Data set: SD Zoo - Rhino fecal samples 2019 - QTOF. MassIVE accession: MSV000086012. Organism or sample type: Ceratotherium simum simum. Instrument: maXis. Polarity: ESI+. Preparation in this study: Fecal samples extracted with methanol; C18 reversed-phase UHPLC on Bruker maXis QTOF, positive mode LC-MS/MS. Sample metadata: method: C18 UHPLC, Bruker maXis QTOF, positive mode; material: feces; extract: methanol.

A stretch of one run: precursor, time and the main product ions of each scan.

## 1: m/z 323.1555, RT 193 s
strong (>30%): 164.0704 136.0758
medium (5-30%): 182.0813 204.1409 222.1500 165.0760
weak (<5%): 124.0764 137.0810 126.0942 122.0615 123.0437 123.0801 175.0340

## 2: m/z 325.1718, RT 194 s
strong (>30%): 164.0702 136.0752
medium (5-30%): 124.0747 182.0813 265.1043 204.1356 323.2122 101.0615 125.0882 289.1091
weak (<5%): 165.0729 123.0798 167.1042 97.0686 229.1151 249.1099 84.0807 137.0787

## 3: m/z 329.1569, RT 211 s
strong (>30%): 247.0759 237.0910 265.0862
medium (5-30%): 219.0800 248.0776 145.0648 293.0810 249.0914 245.0719 211.0759 255.1202 191.0877 275.0705 221.0952 238.0954 147.0426 253.0832 266.0870

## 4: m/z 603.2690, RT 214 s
strong (>30%): 415.1638 263.0803 245.0697
medium (5-30%): 227.0590 416.1660 264.0849
weak (<5%): 433.1726 246.0704 417.1668 281.0915 419.1586

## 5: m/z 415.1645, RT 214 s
strong (>30%): 245.0696 263.0802 227.0591
medium (5-30%): 209.0481 246.0754 209.0784 171.0337 281.0891 415.1587 264.0829
weak (<5%): 413.2550 123.0416 189.0435 412.2565 157.1056 193.0378 128.0706 201.0548

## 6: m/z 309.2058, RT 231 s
strong (>30%): 156.0766 156.0117 108.0442
medium (5-30%): 173.0580 92.0493 245.1039 154.0621 155.0689 218.0234 157.0784 230.0784
weak (<5%): 141.0546 157.0478 127.0493 157.0137

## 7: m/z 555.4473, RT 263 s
strong (>30%): 555.4501 297.2538
medium (5-30%): 298.2477 291.1100 316.2590 209.0791 137.0581 181.0843 265.1053
weak (<5%): 239.1252 205.1210 267.1164 195.0910 255.1189 123.0417 235.1253 253.1375 538.4219

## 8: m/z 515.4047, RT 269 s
strong (>30%): 515.4058
medium (5-30%): 259.2009 293.2103 513.3849 260.2069
weak (<5%): 137.0567 182.1186 135.0787 209.0781 183.0619 123.0425 294.2199 177.1306 180.1397 97.0649 513.2697 198.1465 309.1613

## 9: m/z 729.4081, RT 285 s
strong (>30%): 499.2607 305.1284
medium (5-30%): 500.2608 287.1175 269.1073 123.0410 306.1331 181.0867 501.2677 385.1924 329.1576 323.1417 255.1243 383.2086 197.0774 459.2207 382.2227 257.1287

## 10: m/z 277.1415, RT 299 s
strong (>30%): 201.0461 219.0569
medium (5-30%): 119.0857 173.0524 157.0173 202.0532 133.0207 175.0282 277.1382

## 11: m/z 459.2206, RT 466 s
strong (>30%): 457.3505
medium (5-30%): 123.0418 137.0570 183.0620 255.1218 181.0814 269.1333 165.0525 459.2223 121.0607 107.0870 457.2696 147.1143 97.0653 123.0792
weak (<5%): 209.0765 195.0987 164.0787

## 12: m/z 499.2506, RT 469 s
strong (>30%): 123.0415 137.0574 237.1097 197.0785 295.1517 223.0921 497.2894 496.2834 251.1238 139.0711 121.0624 123.0822 193.0826 179.0689 179.1078
medium (5-30%): 497.2548 163.0718 181.0839

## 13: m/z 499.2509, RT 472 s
strong (>30%): 497.2814 123.0411 181.0836 197.0801 223.0947 195.0987 139.0752 237.1098
medium (5-30%): 123.0790 496.2700 121.0625 193.0843 497.3560 221.1139 251.1234 179.0660 121.1003 137.0569

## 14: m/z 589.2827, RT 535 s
strong (>30%): 587.5485 123.0430 137.0562 195.0992
medium (5-30%): 255.1181 181.0836 209.0785 329.1571 197.0777 251.1257 193.0831 165.0515 587.4633 311.1491 253.1398 279.1208 325.1620 587.3094

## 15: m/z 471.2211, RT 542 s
strong (>30%): 361.1938 123.0421 305.1314
medium (5-30%): 209.0771 181.0835 249.0689 267.1180 137.0567 197.0779 417.2556 362.1964 195.1004 237.1100 223.0937 121.0593 207.1002 179.0664 471.2154

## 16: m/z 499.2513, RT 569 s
strong (>30%): 123.0416 181.0837 237.1087 295.1528 195.0983 137.0584 255.1224 197.0769 267.1182 177.0889
medium (5-30%): 179.1030 235.1312 209.0780 251.1236 183.0641 121.0626 163.0731 239.1250

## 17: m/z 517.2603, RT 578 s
strong (>30%): 123.0413 515.4453 255.1191 197.0785 137.0567 181.0835 195.1007 237.1094
medium (5-30%): 211.0944 515.3651 223.0941 221.1147 179.0670 123.0817 209.0793 183.0613 177.0879 165.0531

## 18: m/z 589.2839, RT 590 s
strong (>30%): 123.0421 587.5446 329.1577 587.5023 197.0786 181.0830 255.1202 587.4653
medium (5-30%): 237.1098 209.0809 137.0572 251.1255 311.1463 295.1493 193.0822 179.0700 253.1409 269.1359

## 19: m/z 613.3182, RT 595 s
strong (>30%): 123.0419 197.0779 181.0832 137.0569 195.0985 311.1461 295.1514 237.1082 329.1585 193.0807 209.0781 223.0958
medium (5-30%): 253.1406 255.1204 235.1290 267.1188 313.1627 249.1068

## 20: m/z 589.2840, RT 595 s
strong (>30%): 123.0418 255.1209 587.5046 197.0788 137.0568 329.1562 587.5471 237.1105 181.0831 195.0980 267.1225
medium (5-30%): 295.1537 211.0924 311.1457 251.1247 283.1147 121.0636 193.0843

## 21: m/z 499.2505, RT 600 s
strong (>30%): 123.0418 237.1098 137.0570 181.0832 195.0999 295.1512 209.0790
medium (5-30%): 179.0656 255.1219 267.1205 497.2733 251.1237 183.0622 311.1425 197.0773 121.0631 179.1044 193.0862

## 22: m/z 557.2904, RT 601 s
strong (>30%): 123.0418 181.0824 195.0981 295.1518 197.0785 237.1100 137.0578 223.0931 209.0786 255.1199
medium (5-30%): 183.0626 311.1466 251.1254 555.3038 121.0625 239.0880 283.1130 235.1291

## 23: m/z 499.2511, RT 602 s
strong (>30%): 123.0424 181.0833 237.1097 295.1541 497.2661 197.0772 223.0966
medium (5-30%): 255.1213 137.0578 253.1023 195.0971 193.0869 311.1475 179.0679 499.2487 251.1244 253.1406 209.0778

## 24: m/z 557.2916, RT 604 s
strong (>30%): 123.0415 181.0823 255.1202 295.1519 195.0991 197.0782 237.1089 137.0571 209.0783 313.1634
medium (5-30%): 235.1329 311.1445 253.1063 239.1228 251.1284 555.2756 557.2859 251.0865

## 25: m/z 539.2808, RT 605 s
strong (>30%): 123.0414 237.1088 195.0988 181.0837 537.2996 295.1517 193.0837 179.0678 537.2669 251.1255 137.0565 209.0779 235.1294
medium (5-30%): 282.2791 295.1160 253.1060 307.1537 277.1418

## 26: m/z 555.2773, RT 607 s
strong (>30%): 123.0421 181.0833 237.1096 179.0675 209.0774 295.1512 197.0784 195.0986 251.1229 137.0564 193.0846 163.0733
medium (5-30%): 553.2937 223.0936 183.0641 235.1301 311.1432 253.1396

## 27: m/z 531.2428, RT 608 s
strong (>30%): 123.0413 197.0774 255.1205 181.0829
medium (5-30%): 137.0569 529.4203 209.0768 195.0984 237.1096 211.0950 267.1216 179.0681 529.4500 193.0837 253.1045 269.1324 221.1148 251.1234

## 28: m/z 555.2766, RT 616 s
strong (>30%): 123.0414 181.0834 237.1095 295.1520 197.0782 251.1256 137.0553 195.1007 253.1070 209.0778 311.1447 193.0844
medium (5-30%): 235.1286 295.1168 555.2816 267.1214 255.1178 121.0626

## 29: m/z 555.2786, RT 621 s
strong (>30%): 123.0416 181.0829 237.1111 195.0992 209.0789 295.1500 251.1249 223.0943 137.0575 197.0776 179.0681 193.0819 311.1435 267.1211 177.0885 253.1429
medium (5-30%): 329.1563 163.0750

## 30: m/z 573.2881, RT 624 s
strong (>30%): 123.0412 571.5052 237.1096 181.0836 197.0783 195.1003 329.1593 209.0779 137.0563 255.1220 269.1362 267.1199
medium (5-30%): 223.0930 295.1545 121.0608 179.0679 325.1611 177.0895

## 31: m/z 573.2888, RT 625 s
strong (>30%): 123.0411 181.0837 571.5010 137.0566 197.0787 255.1201 329.1577 195.0987 311.1445 237.1092 193.0843
medium (5-30%): 179.0672 223.0940 295.1536 163.0737 235.1327 571.3047 209.0793

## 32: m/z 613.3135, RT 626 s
strong (>30%): 123.0416 237.1107 181.0834 195.0992 329.1560 251.1240 255.1189 137.0582 253.1047 293.1352 193.0843 309.1667 311.1475 197.0787 223.0932 221.1153 209.0778 309.1321

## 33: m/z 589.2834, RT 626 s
strong (>30%): 123.0418 181.0833 197.0776 329.1563 255.1209 137.0568 195.0995 209.0775 237.1094 193.0831 587.5032
medium (5-30%): 269.1370 311.1470 211.0939 179.0665 295.1486 587.4593 183.0637

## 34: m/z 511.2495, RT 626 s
strong (>30%): 123.0421 209.0793 181.0836 237.1093 254.2469 282.2788 137.0564 193.0830 267.1202 251.1237 295.1520 197.0787 179.0683 511.2499 195.0962 325.1644 221.1169 121.0617

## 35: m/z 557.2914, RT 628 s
strong (>30%): 123.0413 237.1101 197.0791 181.0835 195.0991 137.0573 295.1508 209.0783 311.1463 179.0672 255.1202 165.0536 183.0620 283.1158 251.1217 313.1608 223.0943 557.2891

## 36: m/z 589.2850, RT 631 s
strong (>30%): 123.0415 181.0834 329.1561 137.0573 197.0784 255.1205 195.1002
medium (5-30%): 183.0615 237.1116 211.0924 311.1467 587.4752 295.1497 271.1161 269.1344 193.0840 587.2994 251.1270

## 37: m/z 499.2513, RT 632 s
strong (>30%): 123.0413 237.1098 181.0830 137.0574 235.1314 255.1201 223.0946 195.0977 197.0781 179.0690 193.0836 295.1517 209.0786 183.0622 251.1263 121.0632 177.0887
medium (5-30%): 239.1260

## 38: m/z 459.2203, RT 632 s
strong (>30%): 123.0418 181.0849 183.0618 269.1351 255.1187 137.0575 197.0778
medium (5-30%): 237.1087 179.0672 193.0814 211.0928 209.0799 121.0624 165.0524 253.1401 138.0671 457.3258 329.1601

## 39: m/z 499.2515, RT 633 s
strong (>30%): 123.0415 181.0837 237.1116 195.0986 223.0941 295.1497 197.0771 137.0573
medium (5-30%): 255.1206 209.0775 235.1313 497.2675 179.0659 183.0630 179.1038 121.0632 251.1235 193.0833

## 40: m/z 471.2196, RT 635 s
strong (>30%): 123.0418 209.0788 181.0831 137.0568
medium (5-30%): 267.1196 207.0968 195.0976 193.0822 197.0777 281.1343 223.0933 469.2409 179.1042 165.0506 179.0661 211.0944 183.0628 235.1312

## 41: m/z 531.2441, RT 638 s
strong (>30%): 123.0421 181.0836 197.0782 137.0572 255.1195 237.1099 195.0987 267.1205 529.4202 209.0793 529.4593 529.2565
medium (5-30%): 223.0949 271.1125 179.0674 325.1606 193.0806 211.0941

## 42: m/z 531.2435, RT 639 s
strong (>30%): 123.0417 255.1197 137.0568 181.0833 197.0784 195.0994 237.1092 209.0768 211.0938
medium (5-30%): 179.0685 529.4199 329.1568 529.2678 193.0830 253.1065 253.1411 283.1158 267.1223

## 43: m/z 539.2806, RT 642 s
strong (>30%): 123.0409 181.0833 237.1095 195.1004 295.1518 179.0679 223.0950 209.0788 137.0579 193.0823 235.1288 537.2988 539.2819 353.1942 537.2661
medium (5-30%): 251.1269 267.1212 177.0889

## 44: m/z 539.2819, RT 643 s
strong (>30%): 123.0423 237.1082 295.1507 181.0839 235.1302 193.0813 223.0934 195.1002 209.0790 221.1134 537.2937 251.1246 539.2850 537.2589
medium (5-30%): 179.0679 249.1087 351.1783 293.1372

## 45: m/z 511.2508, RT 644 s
strong (>30%): 123.0413 209.0769 181.0821 237.1116 195.0979 267.1212 197.0763 193.0829
medium (5-30%): 255.1205 137.0562 179.0661 295.1499 281.1348 509.2390 163.0731 509.3096 249.1090 265.1035

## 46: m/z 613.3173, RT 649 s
strong (>30%): 123.0415 181.0837 295.1514 329.1562 137.0586 195.1001 197.0772 237.1095 255.1186
medium (5-30%): 209.0762 251.1231 311.1471 179.0680 613.3098 293.1375 325.1609 313.1599 611.3326

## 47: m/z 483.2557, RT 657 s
strong (>30%): 237.1102 123.0425 181.0839 295.1518 223.0928 195.0992 235.1314 209.0776 179.0681 351.1767 293.1706 483.2596 481.2610 121.0634 277.1407
medium (5-30%): 137.0567 197.0776 179.1017

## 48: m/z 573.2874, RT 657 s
strong (>30%): 123.0411 181.0823 237.1103 197.0784 137.0575 195.1001 329.1542 295.1500 255.1203 209.0778 251.1249
medium (5-30%): 311.1464 267.1176 573.2890 179.0676 223.0959 571.4671 293.1372

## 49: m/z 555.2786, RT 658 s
strong (>30%): 123.0413 237.1104 181.0835 137.0567 295.1516 251.1246 195.0990 193.0821 223.0947 197.0771 209.0770
medium (5-30%): 255.1196 311.1457 177.0886 179.0684 555.2742 553.2782 253.1400

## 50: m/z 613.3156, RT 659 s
strong (>30%): 123.0415 181.0831 237.1106 137.0570 195.0997 295.1520 255.1191 329.1577 311.1482 197.0775
medium (5-30%): 193.0842 611.3405 611.3043 235.1310 251.1246 309.1652 313.1597 323.1451

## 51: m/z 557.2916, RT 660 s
strong (>30%): 123.0420 181.0828 237.1101 195.0979 197.0771 295.1505 251.1232 557.2905 223.0952 137.0574 255.1189 555.2859 311.1456 235.1300
medium (5-30%): 179.1041 163.0729 209.0782 193.0826

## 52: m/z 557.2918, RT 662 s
strong (>30%): 123.0415 181.0834 195.0996 237.1090 197.0776 255.1195 209.0788 253.1035 295.1523 557.2894 235.1299 311.1469 179.0671 555.2761
medium (5-30%): 253.1399 137.0564 251.1250 193.0826

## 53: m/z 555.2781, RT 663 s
strong (>30%): 123.0415 237.1097 181.0826 209.0781 137.0567 223.0941 195.0981 295.1517 197.0782 255.1209 553.2983 221.1143 193.0823
medium (5-30%): 235.1282 251.1239 163.0737 177.0884 253.1057

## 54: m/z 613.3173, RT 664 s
strong (>30%): 123.0413 137.0566 237.1102 181.0833 255.1211 209.0789 295.1503
medium (5-30%): 329.1570 195.0986 197.0766 223.0947 253.1422 193.0857 313.1624 311.1485 253.1047 611.3079 613.3252

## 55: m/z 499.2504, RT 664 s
strong (>30%): 123.0411 181.0836 237.1095 137.0569 255.1207 197.0776 295.1526 235.1328 251.1258 195.1012
medium (5-30%): 193.0831 179.0678 309.1673 499.2487 497.2680 183.0626 367.1770 179.1031

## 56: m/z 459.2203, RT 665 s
strong (>30%): 123.0421 255.1196 137.0563 183.0618 329.1568 197.0779 181.0831 269.1339
medium (5-30%): 165.0524 237.1080 251.1258 179.0673 193.0852 139.0733 253.1390 403.2827 267.1214 195.0963

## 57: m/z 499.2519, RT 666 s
strong (>30%): 123.0415 237.1093 181.0820 195.1004 295.1508 137.0580 197.0778 255.1206 121.0625 235.1314 193.0838
medium (5-30%): 179.0674 209.0772 223.0913 309.1652 499.2486 179.1031 251.1231

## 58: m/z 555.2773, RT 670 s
strong (>30%): 123.0414 181.0837 237.1093 137.0565 195.0973 197.0774 295.1517 193.0828 177.0878 209.0779 311.1511 235.1302
medium (5-30%): 255.1200 553.2911 221.1146 251.1243 552.6373 323.1453

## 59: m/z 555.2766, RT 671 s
strong (>30%): 123.0420 237.1104 181.0839 197.0791 195.0973 193.0835 137.0580 255.1203 251.1243 209.0788 179.1038 253.1039 295.1519 235.1293 309.1673 311.1441
medium (5-30%): 179.0665 177.0889

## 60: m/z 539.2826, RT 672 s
strong (>30%): 282.2798
medium (5-30%): 283.2823 299.3060 281.2954 123.0421 181.0832 237.1087 295.1485 137.0580 177.0892 251.1248 223.0916 209.0785
weak (<5%): 193.0833 537.2669 293.1355 277.1415 353.1927

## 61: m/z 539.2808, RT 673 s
strong (>30%): 282.2801
medium (5-30%): 283.2839 299.3057 281.2950 181.0828 237.1099 123.0419 295.1525 235.1301 209.0784 137.0571 195.0983 537.2703 223.0963 179.0681
weak (<5%): 251.1256 221.1161 351.1781

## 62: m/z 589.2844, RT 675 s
strong (>30%): 123.0416 237.1097 197.0784 255.1206 181.0837 329.1560 137.0560 587.3035 209.0790 195.0979
medium (5-30%): 193.0835 183.0614 211.0941 269.1357 311.1464 251.1258 295.1537 239.1249

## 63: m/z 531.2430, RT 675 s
strong (>30%): 123.0411 197.0785 181.0826 137.0572 255.1184 195.1006 237.1102 209.0781 211.0937
medium (5-30%): 193.0826 267.1220 271.1173 179.0681 269.1359 529.3057 251.1242 256.1253 529.2675

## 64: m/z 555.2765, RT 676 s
strong (>30%): 123.0410 181.0831 237.1097 197.0784 137.0571 195.0984 295.1512 223.0931 251.1243 179.0665 553.2950 193.0831 209.0786 267.1190
medium (5-30%): 255.1220 177.0887 221.1139 235.1310

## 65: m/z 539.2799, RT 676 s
strong (>30%): 282.2792
medium (5-30%): 123.0409 237.1100 181.0824 295.1521 299.3058 283.2820 195.0994 223.0932 281.2967 235.1300 537.2692 197.0779 221.1163 277.1406 177.0885 193.0826 137.0563

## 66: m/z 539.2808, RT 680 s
strong (>30%): 282.2794 123.0419 237.1098 181.0833 537.2620 295.1535
medium (5-30%): 195.0986 193.0821 283.2823 235.1306 209.0788 221.1158 539.2817 537.2988 299.3059 251.1250 137.0575 309.1671

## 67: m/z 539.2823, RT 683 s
strong (>30%): 282.2799 123.0411 181.0830 295.1503 195.0988 237.1106 209.0801 223.0946 539.2866 137.0573
medium (5-30%): 537.2996 193.0829 293.1718 537.2642 299.3062 179.0674 177.0878 311.1460

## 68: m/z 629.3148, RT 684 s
strong (>30%): 123.0412 329.1573 181.0844 197.0771 255.1210 237.1104 195.0985 137.0573 323.1463 193.0838 341.1596 251.1266 295.1522 235.1313 313.1642 183.0626 311.1466
medium (5-30%): 325.1617

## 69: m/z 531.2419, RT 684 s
strong (>30%): 123.0411 181.0831 197.0792 255.1207 137.0578 193.0849 211.0933 237.1070 209.0768 195.1001 235.1305 267.1185
medium (5-30%): 529.4222 329.1596 179.0677 529.2659 253.1053 269.1339

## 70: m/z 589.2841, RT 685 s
strong (>30%): 123.0420 255.1208 181.0831 197.0780 237.1105 209.0784 329.1563 137.0574 195.0981 211.0951
medium (5-30%): 253.1050 179.0687 311.1454 193.0832 283.1166 313.1596 267.1198 587.2985

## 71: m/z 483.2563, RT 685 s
strong (>30%): 237.1106 123.0416 181.0841 209.0782 483.2577 295.1512 223.0948 235.1315 179.0676 137.0571 195.1014
medium (5-30%): 197.0792 121.0622 177.0897 251.1233 481.2473 351.1789 277.1383

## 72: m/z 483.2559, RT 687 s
strong (>30%): 123.0414 181.0830 237.1101 295.1503 195.0991 137.0573 209.0774 235.1305 197.0771 193.0825 481.2457 223.0936 251.1279 293.1343
medium (5-30%): 255.1205 121.0623 177.0887 483.2596

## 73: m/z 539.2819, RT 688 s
strong (>30%): 282.2805 123.0412 181.0826 137.0564 237.1097 209.0781 295.1512 195.0989 351.1777 197.0787 235.1291 539.2820 223.0935 537.3027 293.1380 179.0667 177.0874 221.1166

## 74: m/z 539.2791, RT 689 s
strong (>30%): 282.2792 237.1100 123.0415 181.0836 195.0989 295.1536 209.0769 539.2866 251.1253 223.0939 193.0838 235.1309 293.1346
medium (5-30%): 537.2721 277.1408 177.0895 267.1233 179.0679
